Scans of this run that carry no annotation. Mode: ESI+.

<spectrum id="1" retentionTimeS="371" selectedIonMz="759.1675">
<mz_array>184.073 185.075 757.152 125.000 86.098 184.962 496.339 497.342 166.062 756.153 576.503</mz_array>
<intensity_array>100.00 27.96 11.89 8.62 3.43 2.71 2.55 2.23 1.80 1.60 1.34</intensity_array>
</spectrum>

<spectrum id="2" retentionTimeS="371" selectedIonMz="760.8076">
<mz_array>184.073 185.076 186.077 758.149 125.000 86.098 497.343 498.347</mz_array>
<intensity_array>100.00 51.62 26.25 11.32 6.94 2.66 1.81 1.48</intensity_array>
</spectrum>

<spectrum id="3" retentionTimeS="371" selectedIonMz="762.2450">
<mz_array>184.073 185.075 186.077 187.081 760.570 759.565</mz_array>
<intensity_array>100.00 48.13 43.05 10.70 6.55 6.43</intensity_array>
</spectrum>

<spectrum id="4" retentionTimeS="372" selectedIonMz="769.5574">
<mz_array>758.568 759.571 184.073 721.470 597.484 502.330 722.475 575.492 598.483 478.318 185.076 759.624</mz_array>
<intensity_array>100.00 18.21 17.94 13.54 9.72 3.31 1.93 1.63 1.56 1.31 1.17 1.03</intensity_array>
</spectrum>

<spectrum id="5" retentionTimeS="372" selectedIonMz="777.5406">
<mz_array>777.538 502.324 478.326 575.502 649.420 664.265 737.449 319.196 479.339 649.919 758.581 775.067 503.334 775.586 637.420 419.268 509.301 478.256 184.075 502.259 759.562 509.808</mz_array>
<intensity_array>100.00 15.84 13.40 6.27 4.90 2.49 2.40 1.44 1.40 1.29 1.28 1.18 1.15 1.06 1.05 1.00 0.80 0.79 0.75 0.73 0.73 0.72</intensity_array>
</spectrum>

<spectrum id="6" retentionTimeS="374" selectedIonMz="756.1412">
<mz_array>184.073 575.506 752.546</mz_array>
<intensity_array>100.00 34.91 31.94</intensity_array>
</spectrum>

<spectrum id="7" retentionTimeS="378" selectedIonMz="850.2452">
<mz_array>850.249 355.071 371.101 429.090 445.120 815.209 341.015 784.579 665.547 651.531 790.596 267.000 281.053 503.111 223.062 792.598 297.077 519.141 790.566 184.074 768.535 806.573</mz_array>
<intensity_array>100.00 40.62 25.59 18.26 15.39 14.29 11.56 10.98 8.99 6.81 6.43 6.32 6.02 4.64 4.47 3.68 3.56 3.47 3.21 3.10 2.87 2.78</intensity_array>
</spectrum>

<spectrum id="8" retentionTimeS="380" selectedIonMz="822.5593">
<mz_array>763.465 387.288 762.472 338.306 637.541 162.957 579.532 184.074 554.291 639.481 436.283 637.568</mz_array>
<intensity_array>100.00 90.80 46.77 17.22 11.12 7.53 7.51 7.31 5.44 5.19 4.91 4.43</intensity_array>
</spectrum>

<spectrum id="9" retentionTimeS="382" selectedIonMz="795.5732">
<mz_array>795.576 784.583 184.072 747.490 785.584 736.483 623.505 786.584 612.492 612.524 793.051 782.062 700.271 736.521 601.534 626.522 198.969 185.077 505.360 608.547 786.608 579.519</mz_array>
<intensity_array>100.00 77.25 14.32 12.18 9.59 4.83 4.07 1.84 1.78 1.50 1.49 1.48 1.40 1.37 1.30 1.23 1.23 1.12 1.02 0.93 0.92 0.91</intensity_array>
</spectrum>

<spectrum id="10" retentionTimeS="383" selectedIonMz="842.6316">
<mz_array>784.583 842.628 657.569 184.072 656.568 655.563</mz_array>
<intensity_array>100.00 28.42 13.60 12.88 2.74 1.70</intensity_array>
</spectrum>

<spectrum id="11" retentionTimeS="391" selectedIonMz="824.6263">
<mz_array>766.577 184.076 765.477 641.436 388.289 764.487 806.563 764.539 639.576 737.573 387.293 764.571 705.465 641.926 544.348 389.293 625.529 559.506 462.321 765.566</mz_array>
<intensity_array>100.00 16.68 4.00 3.97 3.56 2.33 2.28 2.17 2.13 2.07 2.06 1.67 1.60 1.53 1.41 1.27 1.21 1.14 1.04 1.00</intensity_array>
</spectrum>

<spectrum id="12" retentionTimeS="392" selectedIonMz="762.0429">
<mz_array>762.045 184.073 185.076 462.330 732.510 742.589 125.001 759.599 463.337 602.522 186.078 559.507 319.192 279.266 601.519 742.556 502.251 705.461 743.555 166.061 86.098 559.531</mz_array>
<intensity_array>100.00 41.58 8.14 4.07 2.12 1.94 1.87 1.45 1.44 1.39 1.31 1.24 1.21 1.16 1.14 1.01 0.92 0.91 0.84 0.73 0.73 0.71</intensity_array>
</spectrum>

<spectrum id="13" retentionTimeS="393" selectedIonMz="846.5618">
<mz_array>846.555 764.556 786.473 705.482 743.422 367.200 745.579 759.563 581.491 787.475 745.602 184.072 763.605 559.500</mz_array>
<intensity_array>100.00 96.00 61.52 34.40 5.95 3.69 3.38 2.71 2.18 1.76 1.56 1.47 1.09 0.98</intensity_array>
</spectrum>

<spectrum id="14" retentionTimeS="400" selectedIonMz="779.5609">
<mz_array>779.572 720.530 610.534 720.487 478.327 777.074 731.533 638.559 513.303 720.509 768.585 768.635 504.374 596.517 146.990</mz_array>
<intensity_array>100.00 12.14 9.07 8.92 5.69 3.41 3.31 2.32 2.08 2.05 1.70 1.70 1.37 1.12 0.74</intensity_array>
</spectrum>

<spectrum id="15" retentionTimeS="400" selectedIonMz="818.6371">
<mz_array>760.582 184.073</mz_array>
<intensity_array>100.00 23.84</intensity_array>
</spectrum>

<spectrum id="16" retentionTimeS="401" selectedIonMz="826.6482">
<mz_array>768.585 826.638 184.073</mz_array>
<intensity_array>100.00 21.53 11.50</intensity_array>
</spectrum>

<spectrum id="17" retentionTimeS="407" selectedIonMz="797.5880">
<mz_array>786.598 184.073 749.507 787.607 625.514 502.332 603.532 185.078 506.358 186.080</mz_array>
<intensity_array>100.00 20.51 13.78 12.10 9.88 2.39 2.34 2.09 1.64 1.15</intensity_array>
</spectrum>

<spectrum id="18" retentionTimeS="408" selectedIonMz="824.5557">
<mz_array>824.558 764.490 765.481 184.072 441.205 721.446 389.301 319.196 162.954 641.479</mz_array>
<intensity_array>100.00 38.79 12.38 3.85 1.84 1.72 1.35 1.04 0.90 0.55</intensity_array>
</spectrum>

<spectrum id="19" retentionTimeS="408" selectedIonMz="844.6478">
<mz_array>786.600 844.649 184.073</mz_array>
<intensity_array>100.00 23.32 10.25</intensity_array>
</spectrum>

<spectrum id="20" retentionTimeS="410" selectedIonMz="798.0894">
<mz_array>786.598 787.603 184.072 798.090 750.507 749.512 625.516 788.604 626.518 502.330 755.502 749.478 651.541 751.530 657.526 185.077 603.525 146.981 506.357 465.245 507.365 603.560</mz_array>
<intensity_array>100.00 100.00 26.78 26.34 13.29 12.33 11.74 8.25 7.97 6.71 3.33 2.44 2.28 2.01 1.98 1.86 1.83 1.80 1.74 1.71 1.61 1.56</intensity_array>
</spectrum>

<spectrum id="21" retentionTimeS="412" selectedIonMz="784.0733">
<mz_array>184.073 784.064 726.530 185.082 741.479 726.545 185.069 782.130 726.573 124.997 186.079 363.290 782.069</mz_array>
<intensity_array>100.00 39.63 15.90 15.24 12.85 12.71 8.02 6.60 6.36 5.28 4.83 4.50 3.30</intensity_array>
</spectrum>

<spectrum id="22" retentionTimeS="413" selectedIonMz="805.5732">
<mz_array>805.585 747.603 718.583 746.527 651.548 746.499 502.331 718.549 414.265 506.353 184.071 745.563 651.521 746.587 622.505 606.537 757.526 415.281 746.559 186.076 413.287 185.075</mz_array>
<intensity_array>100.00 31.69 12.19 10.78 6.57 6.33 5.96 5.75 5.24 5.22 5.18 4.92 4.82 4.22 4.07 3.81 2.84 2.62 2.35 2.11 2.09 1.75</intensity_array>
</spectrum>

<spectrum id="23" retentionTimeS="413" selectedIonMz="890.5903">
<mz_array>890.596 808.578 830.491 787.459 749.500 625.509 846.529 367.202 846.471 625.539 830.558 787.497 498.239 824.624 603.529 262.049</mz_array>
<intensity_array>100.00 56.40 43.99 19.68 11.18 9.66 5.42 4.76 2.58 1.89 1.66 1.62 1.59 1.02 0.87 0.57</intensity_array>
</spectrum>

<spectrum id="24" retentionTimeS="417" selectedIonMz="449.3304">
<mz_array>449.334 59.063 350.344 59.084 84.081</mz_array>
<intensity_array>100.00 96.04 4.38 1.80 1.79</intensity_array>
</spectrum>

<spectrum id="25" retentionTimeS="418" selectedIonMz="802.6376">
<mz_array>744.587 603.537 184.073 413.306 661.559 387.291 185.076 390.281 715.541</mz_array>
<intensity_array>100.00 16.28 15.73 5.09 2.59 1.37 1.35 1.30 1.22</intensity_array>
</spectrum>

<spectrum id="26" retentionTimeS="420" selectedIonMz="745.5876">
<mz_array>604.536 603.533 184.073 602.615</mz_array>
<intensity_array>100.00 10.22 4.66 1.16</intensity_array>
</spectrum>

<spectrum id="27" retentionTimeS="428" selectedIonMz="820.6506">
<mz_array>762.596 184.072 818.008 552.340 679.545</mz_array>
<intensity_array>100.00 70.67 2.79 2.17 2.17</intensity_array>
</spectrum>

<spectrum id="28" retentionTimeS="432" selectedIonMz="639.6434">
<mz_array>639.635 88.112 534.526 552.528 264.275 552.560 284.254 622.417 264.263 516.516 307.290 504.510</mz_array>
<intensity_array>100.00 33.33 16.05 7.04 4.21 2.22 1.47 1.45 1.40 0.99 0.77 0.65</intensity_array>
</spectrum>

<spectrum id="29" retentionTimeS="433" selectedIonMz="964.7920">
<mz_array>574.517 964.797 413.267</mz_array>
<intensity_array>100.00 46.17 15.53</intensity_array>
</spectrum>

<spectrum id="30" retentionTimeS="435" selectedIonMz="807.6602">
<mz_array>579.533 720.549 748.559 624.568 805.058 337.271 587.578 748.493</mz_array>
<intensity_array>100.00 75.27 47.18 31.51 3.06 3.04 2.61 1.59</intensity_array>
</spectrum>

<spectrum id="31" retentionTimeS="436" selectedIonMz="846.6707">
<mz_array>788.612 184.072 705.605</mz_array>
<intensity_array>100.00 14.36 1.98</intensity_array>
</spectrum>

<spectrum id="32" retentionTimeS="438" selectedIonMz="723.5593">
<mz_array>582.544 723.559 580.536 581.529 608.542 319.199 581.555</mz_array>
<intensity_array>100.00 90.14 48.56 21.00 3.89 2.11 1.43</intensity_array>
</spectrum>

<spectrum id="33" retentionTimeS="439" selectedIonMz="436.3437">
<mz_array>391.279 149.025 279.154 419.299 256.960 167.034 261.137</mz_array>
<intensity_array>100.00 75.24 27.95 19.58 7.67 6.18 3.86</intensity_array>
</spectrum>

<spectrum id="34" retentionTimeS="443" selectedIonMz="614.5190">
<mz_array>100.112 563.335 579.367 295.030 597.378 281.011 252.984 549.330 579.397 281.021 605.334 551.323 238.969 563.353 279.108 551.289 309.039 266.994 309.054 579.519 563.368 493.193</mz_array>
<intensity_array>100.00 92.46 87.53 53.60 51.62 45.62 39.56 39.04 28.80 27.13 23.09 22.04 18.87 14.48 14.11 13.22 12.38 10.73 10.72 10.17 10.02 9.38</intensity_array>
</spectrum>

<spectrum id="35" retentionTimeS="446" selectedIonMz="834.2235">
<mz_array>834.218 355.068 371.100 445.117 429.085 281.051 341.014 223.063 266.998 746.628 775.577 207.033 297.086 747.604 503.109 447.100 651.609 281.073 831.545 775.611 369.932 588.533</mz_array>
<intensity_array>100.00 27.73 25.42 10.96 9.46 8.27 7.35 4.62 4.05 2.85 2.62 2.44 2.41 2.14 1.76 1.32 1.00 0.74 0.68 0.65 0.60 0.57</intensity_array>
</spectrum>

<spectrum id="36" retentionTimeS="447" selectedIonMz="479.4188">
<mz_array>88.113 89.116 338.279 396.203 88.074</mz_array>
<intensity_array>100.00 22.30 4.83 2.24 1.94</intensity_array>
</spectrum>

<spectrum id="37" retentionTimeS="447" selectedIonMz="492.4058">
<mz_array>102.129 492.406 475.293 363.171 419.235 307.106 101.113 251.043 149.024 60.082 100.112 419.268 149.041 474.333 391.282</mz_array>
<intensity_array>100.00 71.29 23.62 17.42 14.29 14.07 4.34 3.70 3.51 2.73 2.52 2.21 1.75 1.57 1.37</intensity_array>
</spectrum>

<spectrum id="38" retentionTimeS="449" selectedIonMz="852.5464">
<mz_array>792.520 852.553 816.522 749.484 345.210 749.463 443.220 794.582 504.275 184.067</mz_array>
<intensity_array>100.00 16.75 7.37 6.82 5.65 2.82 1.53 1.47 1.17 1.02</intensity_array>
</spectrum>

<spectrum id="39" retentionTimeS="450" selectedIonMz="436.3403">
<mz_array>149.023 391.270 391.292 167.034 353.232 149.037 376.300 376.022 57.073 419.347</mz_array>
<intensity_array>100.00 42.97 42.97 28.07 21.77 17.68 16.85 11.23 8.75 5.93</intensity_array>
</spectrum>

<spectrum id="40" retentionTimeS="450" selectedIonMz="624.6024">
<mz_array>624.608 59.062 548.529 264.266 59.087 338.275 327.253</mz_array>
<intensity_array>100.00 13.85 8.72 2.59 1.84 0.98 0.96</intensity_array>
</spectrum>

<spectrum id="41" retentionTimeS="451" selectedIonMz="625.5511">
<mz_array>625.555 59.063 88.112 121.111</mz_array>
<intensity_array>100.00 26.34 14.09 3.51</intensity_array>
</spectrum>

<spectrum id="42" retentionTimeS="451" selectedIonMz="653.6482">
<mz_array>653.654 88.113 636.514 566.582 264.277 88.125 635.489 59.061</mz_array>
<intensity_array>100.00 38.57 8.22 7.76 7.07 5.10 2.74 1.67</intensity_array>
</spectrum>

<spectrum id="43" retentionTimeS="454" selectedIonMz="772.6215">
<mz_array>772.613 631.565 184.073</mz_array>
<intensity_array>100.00 16.37 15.17</intensity_array>
</spectrum>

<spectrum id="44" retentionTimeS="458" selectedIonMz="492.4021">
<mz_array>102.127 492.404 363.170 475.294 307.109 251.047 419.232 475.198 419.251 363.199 60.082 462.317 100.113 149.019 163.090</mz_array>
<intensity_array>100.00 69.63 42.02 30.25 14.16 12.65 10.71 4.35 4.09 3.81 3.09 2.86 2.66 2.44 1.70</intensity_array>
</spectrum>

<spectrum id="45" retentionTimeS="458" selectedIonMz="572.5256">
<mz_array>537.491 299.264 572.520 313.274 555.427 555.489 285.235 313.299 555.528 257.259 383.324 322.303 555.375 383.297</mz_array>
<intensity_array>100.00 33.35 26.00 24.63 13.51 8.59 6.16 5.53 4.91 3.34 3.06 2.81 2.46 1.02</intensity_array>
</spectrum>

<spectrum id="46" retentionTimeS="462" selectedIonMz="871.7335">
<mz_array>813.685 811.626 871.736 184.072 767.454 643.599 184.081 752.592 686.605</mz_array>
<intensity_array>100.00 24.36 21.20 13.92 5.69 5.21 4.18 2.81 2.69</intensity_array>
</spectrum>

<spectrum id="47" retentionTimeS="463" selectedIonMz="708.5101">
<mz_array>708.510 663.452 607.386 551.332 495.272 642.503 439.199 88.114 667.217 551.379 706.247 690.389 413.260</mz_array>
<intensity_array>100.00 59.13 21.92 20.19 13.33 4.03 3.38 2.43 1.16 1.05 0.79 0.78 0.61</intensity_array>
</spectrum>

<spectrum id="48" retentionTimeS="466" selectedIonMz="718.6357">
<mz_array>718.636 603.533 100.112 658.477 319.194 313.269 577.565 184.070 327.282 83.086 346.232 320.192 320.204 375.223 406.314 392.273 376.219 322.203 658.516 345.200 327.305 450.297</mz_array>
<intensity_array>100.00 24.28 22.19 10.11 5.52 5.09 4.06 3.60 2.89 2.29 2.16 1.90 1.73 1.68 1.46 1.44 1.41 1.30 1.24 1.08 0.96 0.92</intensity_array>
</spectrum>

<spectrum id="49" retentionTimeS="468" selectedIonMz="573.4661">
<mz_array>573.467 556.426 59.063 538.492</mz_array>
<intensity_array>100.00 40.97 22.20 19.38</intensity_array>
</spectrum>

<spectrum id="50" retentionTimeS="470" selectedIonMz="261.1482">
<mz_array>98.976 159.032 160.037 99.979 141.006 140.000 160.000 141.038 220.056 201.016 158.994 201.059 200.052 159.057 159.910 201.109 140.966 219.056 83.000 201.082 200.966 200.990</mz_array>
<intensity_array>100.00 41.58 35.95 34.09 24.03 22.60 22.44 18.36 16.87 16.12 14.33 13.54 13.50 12.04 10.35 9.67 8.64 8.07 6.21 5.80 5.80 5.80</intensity_array>
</spectrum>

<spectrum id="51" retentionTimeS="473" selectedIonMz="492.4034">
<mz_array>102.128 492.404 475.294 363.171 419.232 307.109 251.046 100.113 475.186 149.023 419.262 60.083 391.271 101.117</mz_array>
<intensity_array>100.00 46.26 17.57 14.89 7.46 6.95 4.24 2.90 2.28 2.21 1.98 1.94 1.35 1.24</intensity_array>
</spectrum>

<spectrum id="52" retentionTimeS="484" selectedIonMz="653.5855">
<mz_array>548.473 408.318 356.289 635.652 407.324 547.495 643.535 379.280 381.289 382.310 264.235 380.289 409.319 576.523 311.239 520.430 492.409 88.113 410.352 355.286 59.062 643.553</mz_array>
<intensity_array>100.00 98.22 82.06 65.78 49.47 44.40 40.11 38.48 32.42 27.83 25.70 23.12 19.20 17.08 16.74 16.24 15.79 15.59 14.41 13.41 13.37 12.03</intensity_array>
</spectrum>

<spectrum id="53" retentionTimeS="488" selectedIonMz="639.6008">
<mz_array>604.536 342.307 341.304 338.276 337.272 340.291 339.288 622.546 264.240 263.235 603.538</mz_array>
<intensity_array>100.00 23.67 23.05 22.14 18.14 12.34 10.16 6.35 1.41 1.38 1.26</intensity_array>
</spectrum>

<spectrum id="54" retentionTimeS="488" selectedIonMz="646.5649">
<mz_array>628.600 262.253 264.268 610.586 629.545 611.537 282.281 387.292 287.235 280.256 252.267 250.251 629.597 313.253 342.310 341.299</mz_array>
<intensity_array>100.00 20.23 16.77 8.98 8.84 4.96 3.58 3.35 2.09 2.06 1.98 1.84 1.82 1.56 1.31 1.02</intensity_array>
</spectrum>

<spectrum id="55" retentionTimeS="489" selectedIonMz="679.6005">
<mz_array>679.596 59.063 492.402 381.296 382.297 574.468 574.492 341.306 581.565 490.393 581.539</mz_array>
<intensity_array>100.00 25.83 10.56 7.97 6.65 4.89 4.89 3.77 3.28 3.01 1.64</intensity_array>
</spectrum>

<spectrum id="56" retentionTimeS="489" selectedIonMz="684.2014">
<mz_array>684.201 429.088 341.016 355.068 221.083 281.051 207.031 266.998 400.979 147.065 295.100 489.051 324.988 73.047 475.004 682.009 651.144 563.077 445.118</mz_array>
<intensity_array>100.00 32.10 21.22 14.04 5.15 3.64 3.11 2.80 2.33 1.56 1.52 1.20 0.94 0.64 0.61 0.60 0.59 0.58 0.51</intensity_array>
</spectrum>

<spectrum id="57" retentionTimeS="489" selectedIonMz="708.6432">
<mz_array>708.649 88.115 655.567 593.534 88.076</mz_array>
<intensity_array>100.00 35.82 12.83 12.20 6.27</intensity_array>
</spectrum>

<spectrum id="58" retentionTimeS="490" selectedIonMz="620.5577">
<mz_array>337.274 602.575 262.254 603.533 602.618 584.566 620.552 266.282 602.543 363.288 603.407 133.103 603.424 205.157 287.237 245.225 88.119 533.353 280.261</mz_array>
<intensity_array>100.00 43.09 40.09 14.95 12.05 10.91 9.64 8.23 6.74 6.68 6.27 3.62 2.89 2.25 2.00 1.84 1.66 1.36 1.31</intensity_array>
</spectrum>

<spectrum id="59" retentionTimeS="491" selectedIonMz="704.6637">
<mz_array>704.667 59.062 628.598 668.566</mz_array>
<intensity_array>100.00 11.82 11.45 7.87</intensity_array>
</spectrum>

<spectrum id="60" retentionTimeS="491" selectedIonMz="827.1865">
<mz_array>816.705 827.191 815.715 779.605 767.491 184.072 654.618 778.591 655.606 685.603 815.660 654.653 146.978 815.687 185.077 655.635 633.637</mz_array>
<intensity_array>100.00 70.21 62.94 57.23 44.51 42.36 38.16 32.01 19.09 12.02 9.83 8.81 5.56 4.92 4.68 2.94 2.89</intensity_array>
</spectrum>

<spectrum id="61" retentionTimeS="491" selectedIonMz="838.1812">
<mz_array>779.612 778.606 654.615 655.619 838.185 835.998 653.570 697.625 761.508 615.638 614.610 778.690 697.605 779.555</mz_array>
<intensity_array>100.00 67.54 52.79 37.28 15.33 5.98 3.72 3.62 2.45 2.20 2.20 1.77 1.34 1.18</intensity_array>
</spectrum>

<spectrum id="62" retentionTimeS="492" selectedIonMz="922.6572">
<mz_array>922.661 837.679 778.599 654.613 840.678 778.643 860.671</mz_array>
<intensity_array>100.00 79.79 18.23 7.05 2.83 2.48 1.95</intensity_array>
</spectrum>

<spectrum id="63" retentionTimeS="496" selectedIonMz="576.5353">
<mz_array>576.531 559.373 447.252 233.190 277.216 479.387 102.130 321.243 209.117 133.081 559.399 121.067 89.066 102.125</mz_array>
<intensity_array>100.00 11.77 3.22 1.78 1.61 1.33 1.28 1.09 0.88 0.82 0.72 0.56 0.53 0.51</intensity_array>
</spectrum>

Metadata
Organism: Homo sapiens
Material: plasma
Data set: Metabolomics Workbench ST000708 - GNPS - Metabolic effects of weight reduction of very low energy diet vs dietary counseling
